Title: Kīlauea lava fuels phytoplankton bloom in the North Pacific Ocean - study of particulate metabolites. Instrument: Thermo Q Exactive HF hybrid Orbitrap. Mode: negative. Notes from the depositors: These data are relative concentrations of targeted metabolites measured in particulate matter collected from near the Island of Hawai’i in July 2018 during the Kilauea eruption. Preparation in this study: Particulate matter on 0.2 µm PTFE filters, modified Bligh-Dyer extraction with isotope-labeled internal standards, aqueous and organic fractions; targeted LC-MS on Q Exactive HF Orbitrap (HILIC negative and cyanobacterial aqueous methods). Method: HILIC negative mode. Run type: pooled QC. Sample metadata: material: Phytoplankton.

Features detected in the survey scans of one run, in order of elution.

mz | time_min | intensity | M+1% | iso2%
125.899 | 9.41 | 3.6e5 | - | -
350.868 | 9.41 | 1.3e5 | - | -
212.835 | 9.41 | 1.2e5 | - | -
152.035 | 9.41 | 1.1e5 | - | -
117.091 | 9.41 | 8.6e4 | - | -
117.018 | 9.41 | 7.6e4 | - | -
213.784 | 9.42 | 3.2e5 | - | -
194.906 | 9.44 | 2.9e5 | - | -
215.781 | 9.44 | 2.6e5 | - | -
180.812 | 9.44 | 1.9e5 | - | -
211.786 | 9.44 | 1.6e5 | - | -
127.896 | 9.44 | 1.4e5 | - | -
239.140 | 9.44 | 1.1e5 | - | -
217.779 | 9.44 | 9.9e4 | - | -
121.029 | 9.45 | 2.3e5 | - | -
227.772 | 9.45 | 1.1e5 | - | -
176.817 | 9.47 | 2.5e5 | - | -
414.164 | 9.47 | 1.6e5 | - | -
64.000 | 9.47 | 7.9e4 | - | -
333.020 | 9.48 | 3.6e5 | - | -
138.874 | 9.48 | 2.6e5 | - | -
61.009 | 9.48 | 9.5e4 | - | -
168.836 | 9.48 | 7.5e4 | - | -
136.877 | 9.50 | 2.8e5 | - | -
222.791 | 9.50 | 6.6e4 | - | -
140.872 | 9.51 | 1.2e5 | - | -
195.905 | 9.51 | 4.8e4 | - | -
61.115 | 9.53 | 3.5e5 | - | -
132.056 | 9.53 | 1.3e5 | - | -
109.040 | 9.53 | 1.2e5 | - | -
173.828 | 9.53 | 1.1e5 | - | -
299.099 | 9.53 | 8.2e4 | - | -
252.839 | 9.53 | 8.1e4 | - | -
84.008 | 9.53 | 7.2e4 | - | -
76.990 | 9.55 | 1.3e5 | - | -
236.799 | 9.55 | 9.2e4 | - | -
199.170 | 9.55 | 7.7e4 | - | -
61.010 | 9.55 | 6.3e4 | - | -
254.836 | 9.55 | 5.6e4 | - | -
61.027 | 9.56 | 1.4e5 | - | -
107.035 | 9.56 | 1.3e5 | - | -
258.837 | 9.56 | 1.1e5 | - | -
417.181 | 9.56 | 9.5e4 | - | -
234.803 | 9.56 | 8.8e4 | - | -
170.833 | 9.56 | 8.7e4 | - | -
153.868 | 9.56 | 5.3e4 | - | -
186.891 | 9.56 | 4.7e4 | - | -
260.981 | 9.59 | 2.7e5 | - | -
258.983 | 9.59 | 2.5e5 | - | -
208.789 | 9.59 | 1.4e5 | - | -
293.176 | 9.59 | 1.3e5 | - | -
256.060 | 9.59 | 9.9e4 | - | -
178.833 | 9.59 | 9.9e4 | - | -
234.990 | 9.59 | 9.4e4 | - | -
231.803 | 9.59 | 9.1e4 | - | -
210.785 | 9.59 | 9.0e4 | - | -
72.992 | 9.59 | 8.1e4 | - | -
257.939 | 9.59 | 7.4e4 | - | -
256.094 | 9.59 | 6.5e4 | - | -
128.034 | 9.59 | 5.9e4 | - | -
159.905 | 9.61 | 3.3e5 | - | -
173.081 | 9.61 | 2.1e5 | - | -
236.987 | 9.61 | 8.7e4 | - | -
256.836 | 9.61 | 7.7e4 | - | -
255.838 | 9.61 | 7.4e4 | - | -
178.842 | 9.61 | 7.4e4 | - | -
96.984 | 9.61 | 6.1e4 | - | -
228.804 | 9.61 | 5.6e4 | - | -
188.903 | 9.61 | 5.0e4 | - | -
182.930 | 9.62 | 1.3e5 | - | -
177.043 | 9.62 | 7.8e4 | - | -
230.904 | 9.64 | 2.9e5 | 25 | 65
179.860 | 9.64 | 7.5e4 | - | -
164.035 | 9.64 | 7.1e4 | - | -
184.927 | 9.64 | 6.7e4 | - | -
140.071 | 9.64 | 6.6e4 | - | -
330.166 | 9.64 | 5.2e4 | - | -
138.859 | 9.65 | 1.8e5 | - | -
132.899 | 9.65 | 1.8e5 | - | -
60.974 | 9.65 | 7.9e4 | - | -
184.894 | 9.65 | 7.2e4 | - | -
188.879 | 9.65 | 5.9e4 | - | -
259.960 | 9.67 | 1.1e5 | - | -
226.809 | 9.67 | 7.5e4 | - | -
179.021 | 9.67 | 6.4e4 | - | -
224.812 | 9.67 | 6.1e4 | - | -
206.846 | 9.67 | 5.7e4 | - | -
166.835 | 9.68 | 2.2e5 | - | -
338.006 | 9.68 | 1.2e5 | - | -
61.036 | 9.68 | 7.9e4 | - | -
258.764 | 9.68 | 7.5e4 | - | -
202.828 | 9.68 | 5.7e4 | - | -
60.957 | 9.70 | 1.3e5 | - | -
61.027 | 9.70 | 1.2e5 | - | -
60.947 | 9.70 | 1.2e5 | - | -
261.957 | 9.70 | 1.1e5 | - | -
229.048 | 9.71 | 2.6e5 | - | -
181.047 | 9.71 | 1.6e5 | - | -
96.959 | 9.71 | 1.1e5 | - | -
137.891 | 9.71 | 1.1e5 | - | -
